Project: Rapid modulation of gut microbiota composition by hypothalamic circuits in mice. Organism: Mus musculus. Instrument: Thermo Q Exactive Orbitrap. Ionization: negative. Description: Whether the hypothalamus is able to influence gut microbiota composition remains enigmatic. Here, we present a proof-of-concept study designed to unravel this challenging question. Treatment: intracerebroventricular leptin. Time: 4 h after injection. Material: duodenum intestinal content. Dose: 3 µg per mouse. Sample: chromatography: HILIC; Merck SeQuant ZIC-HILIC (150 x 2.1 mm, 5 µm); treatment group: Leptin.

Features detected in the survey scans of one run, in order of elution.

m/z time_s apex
120.9006 1668 2.9e4
172.8688 1671 1.6e5
452.3015 1671 5.1e4
160.9634 1671 3.3e4
317.8303 1674 1.1e5
163.9300 1674 5.2e4
218.8767 1677 2.6e5
315.8332 1677 1.7e5
159.9730 1677 1.3e5
237.8613 1677 7.7e4
91.0230 1677 6.0e4
267.8474 1677 5.7e4
253.8266 1677 5.5e4
68.9935 1677 3.8e4
142.9973 1677 3.8e4
486.8759 1677 2.9e4
123.9033 1677 2.6e4
231.9437 1680 6.4e5
141.8691 1680 4.8e5
90.9810 1680 2.9e5
182.9827 1680 2.8e5
240.9108 1680 1.3e5
126.8822 1680 1.2e5
332.8950 1680 1.1e5
305.8760 1680 9.3e4
199.8875 1680 7.9e4
265.8505 1680 7.6e4
61.9863 1680 7.2e4
140.0113 1680 5.0e4
229.9374 1680 4.8e4
220.9271 1680 4.3e4
303.0834 1680 3.9e4
136.0357 1680 2.5e4
161.8768 1684 6.3e5
188.8622 1684 3.9e5
91.0275 1684 3.3e5
170.8717 1684 2.2e5
128.8793 1684 7.7e4
322.8388 1684 5.1e4
247.9887 1684 4.9e4
278.8570 1684 4.6e4
195.0518 1684 4.5e4
262.8532 1684 4.5e4
229.0865 1684 3.6e4
191.9294 1684 3.3e4
136.9110 1687 1.2e5
193.8548 1687 7.4e4
149.0479 1687 4.7e4
174.8659 1687 3.4e4
187.8734 1690 8.2e4
165.8376 1690 7.0e4
117.9299 1690 4.2e4
390.8540 1690 3.7e4
143.8662 1693 3.4e5
180.9006 1693 3.0e5
289.9018 1693 2.2e5
182.8975 1693 1.0e5
182.9220 1693 6.4e4
320.8416 1693 6.1e4
182.9753 1693 5.6e4
295.8197 1693 3.9e4
195.8770 1693 3.5e4
147.9712 1693 3.4e4
90.9813 1696 2.9e5
259.8158 1696 2.8e5
186.8648 1696 1.5e5
220.8734 1696 1.1e5
187.9424 1696 8.6e4
62.9853 1696 6.0e4
162.8331 1696 5.3e4
280.8540 1696 4.8e4
108.0135 1696 4.3e4
158.8477 1700 4.8e5
197.8904 1700 2.4e5
162.9834 1700 1.1e5
312.0949 1700 7.6e4
187.9350 1700 6.6e4
183.8492 1700 6.1e4
160.8361 1700 5.2e4
224.8276 1700 5.0e4
238.8585 1700 4.1e4
245.9028 1700 3.7e4
251.8383 1700 3.5e4
376.8767 1700 3.3e4
182.9815 1703 2.3e5
166.8340 1703 2.3e5
262.8828 1703 1.2e5
221.8427 1703 6.4e4
125.8741 1703 6.0e4
189.8706 1703 4.6e4
192.0342 1703 3.8e4
222.9031 1703 3.4e4
255.0096 1703 3.0e4
144.0677 1703 2.8e4
219.8459 1706 1.0e5
138.0319 1706 7.5e4
205.8402 1706 4.9e4
117.0570 1706 4.7e4
159.0786 1706 3.8e4
204.9324 1706 3.7e4
299.9189 1706 3.7e4
127.8713 1706 3.1e4
98.0255 1706 3.0e4
272.9117 1706 2.5e4
61.9752 1706 2.4e4
185.8962 1706 2.3e4
182.9773 1713 1.1e5
112.9908 1713 7.7e4
146.9744 1713 7.5e4
229.0129 1713 7.2e4
91.9908 1713 5.7e4
183.0570 1713 4.8e4
222.8302 1713 4.8e4
188.8586 1713 3.8e4
229.0888 1713 2.9e4
159.9663 1716 6.8e4
90.9860 1716 4.7e4
316.9107 1716 4.2e4
153.9010 1716 3.9e4
154.8818 1716 3.6e4
132.9930 1719 6.8e5
183.0052 1719 1.1e5
159.8462 1719 8.9e4
249.9219 1719 7.5e4
282.8409 1719 4.7e4
91.0198 1719 4.3e4
282.9406 1719 3.9e4
202.9297 1719 3.6e4
160.8801 1719 2.9e4
177.9140 1719 2.1e4
182.9980 1722 2.8e5
90.9805 1722 2.3e5
258.8187 1722 6.1e4
207.8375 1722 4.5e4
138.9081 1722 4.2e4
116.0366 1722 4.0e4
173.9664 1725 7.5e4
174.8660 1725 3.7e4
210.9694 1725 3.2e4
453.2856 1725 2.7e4
66.0097 1729 3.1e5
182.9961 1729 2.1e5
183.0005 1729 1.0e5
261.8128 1729 5.6e4
161.0114 1729 3.1e4
155.0473 1729 3.0e4
183.0123 1729 3.0e4
262.9372 1729 2.8e4
125.9300 1732 1.5e5
209.0670 1732 3.7e4
92.0106 1735 5.0e4
123.0627 1735 3.7e4
149.0479 1735 3.4e4
136.8957 1735 3.2e4
112.9826 1738 5.5e4
137.0004 1738 4.5e4
213.9378 1738 3.4e4
182.9814 1741 3.3e5
181.9006 1741 4.6e4
146.0371 1741 4.2e4
154.9326 1741 2.7e4
363.8344 1741 2.6e4
194.0829 1745 3.9e4
90.9815 1748 2.5e5
121.0419 1748 4.6e4
215.8766 1748 3.0e4
166.8374 1748 2.3e4
256.8218 1751 8.5e4
182.9723 1751 4.4e4
191.0203 1751 3.7e4
181.0376 1751 3.5e4
356.1714 1751 3.4e4
62.0013 1751 2.5e4
112.9826 1754 7.1e4
91.0220 1754 5.1e4
61.9752 1754 2.3e4
69.0094 1757 8.3e4
129.9374 1757 3.5e4
183.8493 1757 3.4e4
303.2328 1757 2.7e4
216.8813 1760 1.9e5
72.9932 1760 6.5e4
92.0106 1760 5.1e4
187.8699 1760 4.9e4
163.9300 1760 3.7e4
175.0032 1760 3.2e4
112.0166 1760 3.1e4
150.0319 1760 2.5e4
63.9925 1764 1.1e5
229.0130 1764 4.9e4
187.9349 1764 2.9e4
209.9198 1764 2.9e4
168.8589 1764 2.9e4
417.8727 1764 2.9e4
121.9525 1764 2.8e4
164.8919 1764 1.8e4
182.9827 1767 4.0e5
182.9753 1767 7.3e4
204.9326 1767 3.2e4
154.9327 1767 3.0e4
